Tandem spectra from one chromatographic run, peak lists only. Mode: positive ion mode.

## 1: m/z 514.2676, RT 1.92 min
110.0713|30.63, 130.0491|21.96, 143.0819|12.92, 148.0604|71.98, 183.1104|40.06, 217.0834|11.81, 235.0917|100.00, 236.0986|15.13, 267.1093|24.18, 326.1494|13.66, 409.1702|28.61, 409.6632|12.18, 440.6926|26.39, 496.7065|14.39, 505.2141|56.65, 505.7109|57.40, 506.2128|41.35, 508.2509|21.59

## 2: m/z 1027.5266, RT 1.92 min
110.0712|100.00, 153.0657|33.63, 156.0766|22.58, 223.0745|21.66, 239.1129|24.43, 240.1119|23.97, 249.0965|33.63, 254.1318|20.73, 267.1124|39.62, 280.1388|21.66, 377.1503|19.81, 464.2244|28.57, 492.2160|24.89, 508.2486|60.83, 509.2492|24.43, 518.2350|23.50, 536.2479|32.26, 637.2932|32.26

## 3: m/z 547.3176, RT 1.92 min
115.0586|42.03, 129.1024|100.00, 156.0780|47.82, 213.0871|53.61, 233.0771|49.27, 247.1135|47.82, 265.0877|49.27, 303.1616|43.46, 335.6641|40.58, 337.1047|63.78, 338.1069|66.69, 473.9712|40.58, 517.9892|50.73, 525.2413|59.42, 529.4832|43.46, 538.4791|44.91, 545.2551|50.73, 545.6039|78.26

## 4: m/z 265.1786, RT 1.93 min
93.0680|5.65, 103.0526|38.31, 105.0571|5.65, 110.0694|14.39, 118.0819|11.05, 119.0468|7.71, 120.0806|100.00, 121.0845|27.76, 135.0681|5.91, 136.0763|12.34, 147.0644|6.94, 200.1446|6.17, 219.1514|14.65, 220.1276|6.17, 244.0775|5.65, 247.1335|5.65, 254.1254|6.17, 263.0747|6.17

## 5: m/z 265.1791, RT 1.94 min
91.0573|6.75, 95.0542|6.75, 103.0539|31.59, 118.0709|7.98, 118.0864|8.59, 119.0750|7.98, 120.0807|100.00, 121.0842|23.32, 132.0991|6.75, 150.9893|6.75, 157.1092|7.67, 166.0530|6.75, 187.1151|7.06, 195.0900|7.98, 219.1492|11.04, 224.0955|7.06, 245.0789|7.06, 256.1729|7.67

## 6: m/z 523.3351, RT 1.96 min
115.0907|43.74, 129.1013|68.74, 130.0676|43.74, 130.1048|59.37, 226.1595|100.00, 265.1219|42.20, 320.1259|45.31, 422.2101|43.74, 431.4244|50.00, 444.2299|51.57, 481.3589|56.26, 482.4982|43.74, 495.0746|45.31, 498.4905|43.74, 520.5804|45.31, 520.7445|50.00, 520.7763|46.89, 521.0214|46.89

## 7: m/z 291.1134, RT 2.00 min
111.0431|3.17, 115.0540|2.96, 123.0437|48.61, 124.0484|3.78, 139.0386|100.00, 140.0421|6.62, 143.0505|3.53, 147.0437|8.81, 153.0546|2.56, 161.0584|2.56, 163.0382|2.44, 165.0540|23.27, 166.0594|3.61, 169.0479|2.48, 179.0711|3.82, 207.0659|12.95, 249.0743|3.49, 273.0765|4.63

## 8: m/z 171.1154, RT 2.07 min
93.0359|8.31, 100.9788|6.97, 108.0525|7.51, 109.0297|24.93, 109.0669|6.97, 110.0355|9.92, 111.0062|12.60, 113.0711|7.51, 125.0602|45.58, 126.0310|14.21, 140.0436|7.24, 140.9613|6.97, 141.0538|88.20, 142.0570|14.48, 151.0393|14.48, 153.0929|6.97, 154.0267|9.11, 169.0494|100.00

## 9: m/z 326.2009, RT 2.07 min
104.0529|10.75, 105.0307|9.51, 110.0715|18.18, 116.9798|9.51, 117.0959|10.75, 138.0913|11.57, 143.1153|12.40, 200.0576|9.92, 207.0729|10.33, 236.1689|14.88, 253.1502|11.57, 253.1915|10.33, 265.1530|10.33, 280.1652|100.00, 281.1591|18.18, 285.2794|20.25, 310.0813|10.33, 324.2589|9.92

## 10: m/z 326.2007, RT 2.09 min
109.0724|7.64, 110.0704|10.02, 113.9884|6.68, 116.0697|10.26, 122.0660|11.70, 136.0775|7.40, 152.0834|7.64, 251.0835|10.74, 251.1119|7.88, 252.1294|6.92, 253.1647|6.92, 264.1789|8.35, 265.1601|15.51, 280.1660|100.00, 281.1666|32.93, 282.1782|7.64, 307.1471|6.92, 308.1573|7.16

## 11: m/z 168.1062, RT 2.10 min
103.0403|3.64, 107.0835|3.23, 109.0231|3.50, 111.0819|3.37, 112.0461|3.64, 117.0905|17.52, 118.0925|4.18, 125.0635|3.91, 126.0305|5.93, 129.0215|4.72, 130.9999|3.64, 131.1058|14.01, 132.0616|3.50, 133.0181|3.23, 141.0528|7.14, 149.1165|100.00, 149.9722|3.23, 150.1202|6.33

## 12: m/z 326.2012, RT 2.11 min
110.0692|17.73, 116.0682|9.91, 120.0824|7.81, 136.0805|8.41, 150.1256|7.51, 153.0646|11.72, 171.0999|10.51, 210.0880|8.41, 251.0959|13.51, 265.0878|9.31, 265.1570|16.83, 279.1962|10.51, 280.1286|12.31, 280.1641|100.00, 281.1671|18.62, 282.1816|9.91, 285.0889|8.71, 285.2721|10.51

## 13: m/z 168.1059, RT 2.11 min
94.9380|5.98, 104.0508|5.16, 112.0461|9.28, 112.9928|5.36, 117.0906|8.87, 121.0488|5.16, 125.9861|6.40, 131.1050|16.50, 132.0694|5.77, 139.0700|7.02, 143.0700|5.77, 147.0321|8.66, 148.0724|5.77, 149.1170|100.00, 149.9673|5.16, 150.1208|16.09, 151.0757|8.87, 158.0327|5.16

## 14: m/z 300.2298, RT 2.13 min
122.0361|16.66, 133.0859|21.74, 136.0706|13.40, 137.0599|100.00, 149.0605|9.78, 157.1328|21.02, 160.1217|9.42, 165.0936|9.78, 175.0312|9.78, 177.1130|17.40, 187.0634|9.42, 199.1838|10.51, 207.0700|9.78, 257.2458|23.55, 270.1015|9.78, 273.1127|12.32, 283.1718|14.86, 284.1755|14.86

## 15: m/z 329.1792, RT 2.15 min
103.0530|15.12, 105.0328|27.73, 117.0679|11.77, 120.0807|100.00, 121.0841|10.08, 123.1095|10.08, 129.1044|10.50, 136.0747|15.12, 149.0586|50.83, 168.0921|21.42, 182.0794|31.10, 201.1239|12.18, 209.0978|10.50, 235.1249|10.08, 250.2576|10.50, 251.0887|12.61, 311.7816|10.93, 327.1736|20.17

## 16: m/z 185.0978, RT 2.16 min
91.0497|5.98, 95.0102|15.49, 97.0673|6.79, 97.9689|11.68, 109.0418|6.25, 121.0532|6.52, 123.0434|5.98, 125.0586|30.15, 126.0656|7.07, 138.0398|8.42, 144.0659|5.98, 152.0540|7.34, 153.0538|100.00, 154.0613|28.81, 155.0683|6.79, 157.0843|6.79, 165.0924|6.79, 183.0253|7.07

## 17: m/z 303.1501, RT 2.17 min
94.0405|5.29, 122.0365|15.61, 134.0349|3.27, 137.0598|100.00, 138.0637|12.72, 143.1203|6.93, 149.0556|7.56, 152.0602|12.84, 153.0696|7.43, 166.0633|3.65, 171.1092|10.71, 179.0525|3.15, 198.0658|5.42, 213.0901|4.16, 221.0473|4.16, 273.1128|5.29, 275.0436|3.53, 285.1139|7.18

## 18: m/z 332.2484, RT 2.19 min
105.0338|29.20, 108.0640|10.65, 110.0678|13.75, 110.0962|13.75, 120.0185|9.62, 149.0600|100.00, 150.0630|11.00, 169.0967|12.03, 173.1284|77.34, 174.1304|16.15, 187.1411|17.87, 201.1234|59.13, 202.0496|10.31, 202.1273|12.37, 286.1206|9.97, 312.2137|10.31, 316.8472|10.31, 330.1247|9.97

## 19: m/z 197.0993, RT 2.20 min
93.0354|3.39, 94.0817|3.25, 105.0327|3.53, 108.0202|9.75, 123.0386|3.96, 125.0603|31.64, 138.9641|3.53, 140.0467|3.39, 151.0389|100.00, 151.0757|5.51, 152.0413|6.07, 153.1224|3.53, 155.0401|3.81, 176.0217|3.81, 179.0708|38.43, 180.0759|5.93, 181.0823|3.67, 195.0968|3.53

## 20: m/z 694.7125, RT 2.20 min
110.0691|100.00, 115.0879|54.07, 130.0651|52.71, 159.0856|50.00, 177.0877|98.64, 229.0830|51.36, 245.1910|52.71, 318.1261|52.71, 326.1591|52.71, 454.2216|51.36, 489.7226|59.46, 536.2421|54.07, 646.3121|63.53, 675.3671|45.93, 688.8051|55.39, 689.3134|45.93, 689.8211|54.07, 692.8248|66.20

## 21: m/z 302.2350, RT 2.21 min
93.0450|5.29, 112.0813|5.29, 120.0829|8.88, 130.0821|11.84, 132.1024|8.88, 137.0627|8.46, 143.1180|100.00, 144.1192|11.21, 156.0742|6.34, 167.0923|6.34, 168.0550|5.71, 171.1133|40.16, 182.1189|7.40, 231.1699|7.61, 232.1728|5.71, 233.1261|5.71, 284.1948|8.46, 293.1895|5.71

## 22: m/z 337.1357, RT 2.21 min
129.0975|51.35, 130.0662|56.73, 133.0813|58.09, 139.0204|32.43, 155.0945|37.83, 172.1027|32.43, 188.0726|54.06, 189.0732|100.00, 189.1277|33.78, 204.0823|35.12, 240.0592|37.83, 265.2108|36.47, 270.1914|36.47, 287.1506|33.78, 292.1656|36.47, 314.6954|32.43, 315.8392|43.23, 335.1384|47.29

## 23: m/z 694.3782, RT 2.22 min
110.0698|82.93, 167.0688|70.72, 224.1059|100.00, 245.1784|75.58, 276.0997|80.48, 320.1541|78.03, 327.1220|75.58, 341.1441|90.20, 469.5446|70.72, 472.2413|73.17, 503.3952|82.93, 506.5676|70.72, 539.9753|73.17, 567.2194|85.38, 629.9767|95.10, 636.9628|73.17, 665.2719|73.17, 688.8179|82.93

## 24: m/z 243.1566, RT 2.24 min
74.9642|2.88, 99.0420|2.88, 103.0593|5.88, 105.0734|2.88, 109.0999|3.00, 129.0667|11.77, 129.1007|5.88, 132.1020|42.02, 133.1035|2.88, 143.1128|3.24, 169.1399|3.24, 195.1301|2.88, 197.1280|100.00, 198.1308|12.61, 200.0631|3.48, 205.0815|3.12, 211.1267|3.12, 225.1114|3.48

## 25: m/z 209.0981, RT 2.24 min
87.9442|39.69, 105.0321|100.00, 112.1195|41.28, 120.0468|34.93, 122.0880|50.80, 129.0997|34.93, 135.0843|38.09, 144.0611|34.93, 147.1103|52.39, 149.0596|57.15, 153.0903|42.85, 161.0948|38.09, 166.0632|34.93, 172.1209|36.52, 179.0631|39.69, 190.1270|36.52, 194.0564|53.96, 197.0791|39.69

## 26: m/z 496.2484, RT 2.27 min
110.0354|15.94, 125.0600|13.62, 133.0524|30.91, 153.0547|23.25, 154.0620|38.21, 185.0803|100.00, 194.0555|13.95, 197.0824|14.95, 209.0799|39.21, 210.0817|15.94, 227.0909|33.89, 281.1007|28.56, 293.1052|19.93, 299.1133|18.93, 317.1223|32.23, 337.1128|21.59, 347.1369|18.27, 453.1411|18.93

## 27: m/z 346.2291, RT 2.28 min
98.0953|10.53, 105.0322|15.53, 106.0374|16.05, 153.0672|10.79, 163.0762|10.27, 164.0812|17.63, 185.0797|56.05, 187.1079|100.00, 188.1118|12.89, 211.0756|28.42, 212.0755|10.00, 215.1021|58.94, 227.0978|14.48, 247.1297|14.73, 252.1137|10.79, 253.0840|11.58, 275.1060|17.10, 311.1336|12.37

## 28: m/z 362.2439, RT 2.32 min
105.0331|29.17, 120.0810|17.80, 136.0740|27.66, 143.1161|12.88, 150.0583|13.64, 163.0757|66.31, 164.0805|15.91, 185.1651|37.50, 213.1604|100.00, 214.1631|34.84, 229.1185|12.50, 233.1275|14.77, 243.1364|15.91, 263.1413|11.36, 305.1583|11.36, 343.1529|13.26, 359.7273|26.15, 360.2183|37.11

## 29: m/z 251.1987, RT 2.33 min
120.0790|90.02, 121.0654|55.71, 125.0941|32.86, 129.0997|35.71, 131.0499|32.86, 138.0928|100.00, 153.0806|34.28, 158.1127|42.86, 160.0965|34.28, 166.0658|31.43, 186.0965|34.28, 189.1359|34.28, 203.9431|32.86, 204.0908|35.71, 215.1062|39.99, 218.1439|32.86, 235.1081|37.15, 241.1479|35.71

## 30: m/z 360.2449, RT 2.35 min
102.0546|21.36, 105.0330|32.91, 116.0748|19.23, 120.0795|15.38, 155.0792|19.23, 163.0760|78.22, 183.1463|15.38, 185.1667|32.91, 186.1209|16.24, 201.1232|73.10, 202.1269|18.80, 213.1594|14.95, 214.1683|14.95, 229.1173|100.00, 231.1677|27.34, 243.1340|39.31, 247.1447|16.66, 261.1423|19.65

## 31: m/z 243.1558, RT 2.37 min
109.0626|16.20, 121.0642|12.85, 123.0830|12.01, 132.1008|90.77, 133.1080|15.92, 139.0767|8.38, 141.0663|8.94, 153.0920|11.45, 167.1062|15.92, 189.0937|10.89, 191.1455|9.50, 197.1284|100.00, 198.1311|12.01, 209.1131|12.29, 209.1547|9.78, 211.1340|27.93, 227.1302|9.22, 241.1395|41.06

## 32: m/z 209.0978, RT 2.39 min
95.0833|32.34, 111.0483|32.34, 121.0992|38.23, 132.0831|33.82, 133.0010|32.34, 149.0576|100.00, 149.0983|39.68, 151.0724|60.27, 153.0549|36.75, 161.1348|38.23, 179.1430|33.82, 191.0384|35.27, 193.1189|51.45, 195.0663|32.34, 197.0764|36.75, 207.0614|32.34, 207.1006|94.09, 207.1340|61.72

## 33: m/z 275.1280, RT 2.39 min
115.0548|8.80, 118.0633|13.00, 128.0626|29.00, 129.0690|21.00, 130.0638|13.60, 154.0674|12.40, 155.0676|8.80, 156.0777|18.80, 158.1146|8.20, 159.0907|33.79, 167.0732|9.80, 168.0798|11.20, 184.0774|13.40, 188.0687|7.40, 202.0865|100.00, 203.0898|18.01, 240.0684|13.79, 258.0751|24.80

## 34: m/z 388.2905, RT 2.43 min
120.0820|1.37, 131.0679|1.42, 133.0859|45.00, 134.0899|5.85, 177.1126|26.61, 178.1175|2.34, 207.1401|4.46, 219.1338|1.44, 221.1379|5.95, 222.1380|1.25, 239.1499|2.24, 265.1634|3.46, 283.1749|4.08, 327.2023|6.90, 328.2031|1.74, 371.2278|100.00, 372.2308|15.91, 373.2323|3.29

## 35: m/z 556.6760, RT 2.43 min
129.1011|84.59, 183.1462|52.31, 200.1474|50.75, 215.1363|55.37, 216.1408|43.07, 283.1507|55.37, 301.0894|43.07, 347.1490|100.00, 365.1402|52.31, 377.1525|50.75, 380.1381|44.60, 405.1894|53.84, 445.2108|47.69, 478.7361|50.75, 480.2207|52.31, 553.9669|47.69, 554.3120|78.46, 554.7607|92.32

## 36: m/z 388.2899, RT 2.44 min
89.0591|3.75, 110.0699|3.66, 120.0791|4.85, 129.0991|4.03, 133.0856|45.46, 134.0882|6.31, 167.0794|4.67, 177.1108|27.91, 186.1216|3.48, 200.1362|3.48, 201.1219|3.48, 213.1597|3.84, 221.1349|6.59, 283.1740|5.12, 327.2004|9.42, 371.2281|100.00, 372.2285|16.65, 373.2291|6.40

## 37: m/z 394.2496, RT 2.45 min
108.9193|53.42, 116.0675|46.54, 120.0821|94.79, 129.0658|70.68, 166.0833|48.25, 178.0933|53.42, 201.1228|58.59, 229.1164|77.53, 229.1527|55.17, 237.1201|100.00, 251.1547|63.77, 265.1141|62.05, 277.1199|60.34, 279.1643|51.71, 338.0873|48.25, 362.2308|67.23, 376.8154|50.00, 392.2176|55.17

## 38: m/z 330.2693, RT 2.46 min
105.0325|11.55, 109.1020|3.35, 132.1016|4.60, 149.0593|27.71, 150.0629|6.96, 171.1484|100.00, 172.1523|8.33, 173.1280|7.33, 185.1656|13.66, 199.1442|80.86, 200.1468|9.94, 201.1222|4.97, 201.1502|3.35, 213.1581|14.90, 214.1624|3.48, 217.1545|5.96, 231.1704|32.79, 306.0921|3.60

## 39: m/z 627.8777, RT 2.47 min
110.0720|30.60, 283.1512|100.00, 284.1535|22.44, 294.0992|21.07, 323.0925|19.72, 337.1045|22.44, 338.1046|26.52, 365.1421|44.88, 366.1364|27.20, 383.1610|24.48, 387.1617|20.40, 411.7075|28.55, 445.1969|25.17, 460.1267|20.40, 554.5013|20.40, 585.9490|23.80, 626.0455|20.40, 626.1926|21.07

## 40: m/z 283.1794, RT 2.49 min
123.0800|11.11, 139.0532|18.23, 172.0548|20.01, 187.0471|13.34, 193.0830|16.89, 210.1110|11.56, 229.1244|13.34, 236.0832|24.01, 236.1107|12.89, 242.0917|12.45, 243.2314|12.00, 247.1376|18.23, 251.0869|20.01, 252.0895|24.01, 265.1427|19.12, 268.0733|12.45, 275.0469|12.89, 281.1369|100.00

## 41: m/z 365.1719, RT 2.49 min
107.0536|65.91, 116.0718|72.72, 119.0490|52.28, 131.0539|52.28, 139.0462|52.28, 162.0634|56.81, 185.0375|54.53, 187.0416|63.62, 189.0757|56.81, 204.1277|54.53, 205.0293|54.53, 207.0654|72.72, 233.0826|77.28, 243.0939|100.00, 313.1085|70.43, 315.1364|56.81, 319.1161|56.81, 351.2279|79.53

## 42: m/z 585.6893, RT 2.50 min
102.0566|54.65, 110.0713|90.70, 129.1018|60.44, 186.1230|69.75, 187.1094|46.52, 199.0694|77.88, 217.0808|100.00, 228.1678|50.00, 253.0959|65.13, 315.2008|59.30, 323.1458|45.35, 340.1782|51.17, 342.2202|46.52, 343.1931|77.88, 352.1591|56.96, 413.2537|46.52, 424.2393|48.83, 446.2543|47.66

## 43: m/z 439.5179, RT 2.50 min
106.0501|25.15, 110.0706|29.23, 126.0522|28.06, 129.1008|35.09, 159.1078|33.92, 189.0882|31.58, 237.1332|29.82, 253.0957|33.92, 263.1558|27.48, 270.1476|26.90, 298.1411|28.65, 334.1450|24.56, 343.1992|33.92, 430.4708|71.94, 430.7223|63.74, 434.9763|46.78, 435.2264|100.00, 435.4756|59.64

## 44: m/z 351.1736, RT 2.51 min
107.0474|71.88, 108.0525|71.88, 110.0303|68.74, 123.0455|74.98, 155.0649|78.12, 159.0966|90.59, 165.0502|71.88, 173.1293|100.00, 178.0482|71.88, 189.0620|74.98, 191.0741|74.98, 193.0609|74.98, 207.1114|68.74, 219.1376|84.35, 257.0978|78.12, 272.1068|90.59, 287.2415|93.72, 315.1788|78.12

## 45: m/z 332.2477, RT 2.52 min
103.0916|6.10, 105.0326|21.46, 107.0497|11.22, 108.0495|6.49, 120.0809|7.09, 128.0198|5.12, 132.1030|7.68, 146.0655|9.45, 149.0592|100.00, 150.0608|5.51, 158.0777|5.51, 173.1278|50.78, 174.1326|12.01, 201.1223|39.97, 202.1247|10.83, 236.0831|5.71, 245.1789|8.47, 263.1166|5.51

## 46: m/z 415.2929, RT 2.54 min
131.0708|4.19, 133.0854|100.00, 134.0888|8.87, 177.1115|40.89, 178.1161|6.70, 179.1233|2.90, 203.1360|2.90, 213.1654|3.63, 219.1348|2.74, 221.1385|22.02, 222.1425|3.47, 239.1483|5.48, 265.1632|12.50, 282.1822|2.82, 283.1773|3.06, 327.2024|5.81, 353.2166|4.35, 371.2271|10.16

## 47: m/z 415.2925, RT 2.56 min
132.1013|12.11, 133.0859|100.00, 134.0864|10.17, 163.1119|6.78, 177.1125|34.86, 179.1190|9.69, 189.1213|6.78, 221.1384|16.71, 239.1431|7.26, 265.1644|7.99, 267.1431|8.96, 282.1767|7.75, 283.1770|7.75, 296.1383|7.02, 309.1886|7.51, 327.2032|9.92, 371.2217|26.39, 413.2095|7.51

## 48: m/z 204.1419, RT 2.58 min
104.0630|3.29, 118.0661|4.51, 123.0742|3.47, 128.0559|3.47, 132.1006|7.28, 133.1111|3.29, 140.1032|3.64, 142.0871|3.64, 143.0653|3.64, 143.1069|10.40, 145.1107|3.47, 147.0742|3.81, 158.1175|100.00, 159.1201|12.48, 163.0231|3.47, 181.0696|3.81, 202.1723|4.68

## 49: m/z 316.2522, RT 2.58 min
104.0528|7.06, 105.0332|35.30, 108.0496|12.43, 117.0722|7.91, 120.0795|11.02, 129.0681|11.02, 132.1032|12.43, 149.0595|100.00, 150.0630|12.43, 157.1332|49.71, 169.0902|7.34, 185.1280|72.02, 203.1410|54.25, 227.0849|11.58, 230.1544|7.63, 263.1054|7.34, 271.0992|8.47, 300.1244|14.97

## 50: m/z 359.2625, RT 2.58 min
105.0332|44.34, 132.1015|13.12, 163.0756|100.00, 183.1147|14.89, 200.1380|34.40, 201.1239|38.31, 203.1190|12.77, 204.0596|9.93, 217.1363|18.44, 228.1314|30.86, 229.1241|15.60, 245.1320|11.70, 246.1419|23.40, 247.1257|10.99, 266.0988|9.22, 276.1560|9.58, 285.0822|9.58, 341.2101|18.44

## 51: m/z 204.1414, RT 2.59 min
86.0951|6.43, 91.1010|5.65, 102.0537|6.43, 108.0930|5.65, 119.0599|6.17, 121.1036|5.91, 129.0930|5.65, 132.0990|12.34, 136.0451|6.17, 143.1069|28.03, 144.0468|6.17, 144.1127|14.14, 158.1168|100.00, 159.1225|9.51, 168.1081|5.91, 186.1091|9.00, 189.1250|5.91, 202.1803|13.62

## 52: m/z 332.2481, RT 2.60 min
105.0341|17.09, 132.1011|9.80, 143.0725|6.28, 149.0596|100.00, 150.0641|10.05, 158.1228|6.53, 173.1281|84.42, 174.1291|14.58, 189.0484|6.28, 194.0263|7.04, 201.1237|52.00, 213.0495|10.05, 219.1326|12.31, 260.0906|6.78, 269.0717|6.78, 289.0913|7.54, 299.1484|7.79, 322.1676|6.53

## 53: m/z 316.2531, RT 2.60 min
105.0339|48.78, 110.0720|7.36, 130.1275|7.36, 133.0676|9.81, 143.1081|7.98, 149.0598|100.00, 150.0609|32.52, 156.0742|7.67, 157.1329|9.81, 158.9941|8.28, 197.0876|7.36, 203.1398|15.03, 209.1237|7.36, 246.0355|8.28, 247.0233|9.51, 271.1045|11.66, 273.0993|9.20, 297.1180|11.66

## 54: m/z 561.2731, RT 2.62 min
93.0431|10.41, 181.0466|16.72, 195.0305|11.15, 199.0604|14.50, 213.0456|27.88, 217.1056|10.78, 231.0548|19.70, 297.1087|14.12, 337.1011|14.50, 387.1314|100.00, 388.1347|34.94, 406.1389|17.10, 472.1379|10.78, 473.3051|11.52, 498.2828|10.78, 539.1859|13.38, 542.3161|12.63, 559.3295|13.76

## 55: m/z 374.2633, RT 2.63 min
131.1180|12.52, 157.1304|14.84, 185.1297|8.59, 189.1240|6.49, 197.1255|8.12, 199.0948|8.59, 199.1817|13.68, 215.1387|36.67, 216.1407|11.83, 225.1229|7.19, 231.1336|6.96, 242.1490|50.83, 243.1334|100.00, 244.1363|21.58, 260.1602|16.47, 261.1415|18.57, 262.1390|8.36, 352.8544|7.42

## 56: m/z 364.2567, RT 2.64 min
110.0219|16.89, 120.0795|16.21, 129.0997|33.11, 158.1021|43.24, 166.0877|16.21, 171.0920|16.21, 171.1498|88.53, 199.1436|55.42, 203.1200|100.00, 231.1150|58.11, 231.1674|43.24, 232.1208|25.68, 246.1071|19.59, 265.1561|27.03, 269.1302|18.24, 272.0739|18.92, 317.8565|21.62, 362.2133|36.47

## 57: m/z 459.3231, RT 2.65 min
131.0691|3.69, 133.0859|100.00, 134.0890|4.74, 175.0969|4.04, 177.1118|54.30, 178.1154|4.64, 219.1210|2.29, 221.1373|21.39, 239.1463|3.99, 265.1652|16.10, 283.1771|6.68, 309.1933|6.13, 327.2034|5.04, 353.2163|1.74, 371.2259|7.68, 372.2318|2.84, 397.2443|2.24, 415.2498|10.67

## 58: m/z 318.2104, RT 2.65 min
106.0351|20.59, 115.0542|17.65, 118.0647|14.38, 130.0637|34.96, 132.0793|39.55, 144.0802|26.46, 149.0596|18.30, 150.0601|18.96, 159.0917|49.02, 170.0582|20.59, 185.1287|23.54, 187.0895|14.38, 188.0690|66.02, 205.0967|100.00, 270.1270|24.51, 273.1605|15.36, 301.1540|39.55, 302.1595|17.97

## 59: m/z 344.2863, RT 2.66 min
105.0332|100.00, 120.0804|13.71, 163.0745|72.27, 164.0783|19.43, 185.1636|82.86, 187.1418|30.86, 188.1436|17.71, 199.1810|30.86, 211.0756|38.28, 213.1575|51.71, 215.1383|50.00, 229.1540|43.99, 233.1493|50.59, 243.1310|12.29, 245.1861|29.71, 291.1010|12.57, 328.2211|17.71, 342.2395|24.85

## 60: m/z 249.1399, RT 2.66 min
100.9887|73.88, 127.0542|58.49, 128.0615|64.64, 129.0688|98.49, 131.0863|63.09, 144.0568|92.30, 179.1508|43.09, 187.0755|69.24, 189.0428|100.00, 189.0912|50.79, 203.0698|61.55, 204.0767|52.30, 205.0838|98.49, 207.0522|53.85, 213.1538|44.64, 231.0979|69.24, 233.0708|52.30, 247.0882|61.55

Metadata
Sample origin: Homo sapiens
Instrument: maXis
This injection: material: skin swab
Project: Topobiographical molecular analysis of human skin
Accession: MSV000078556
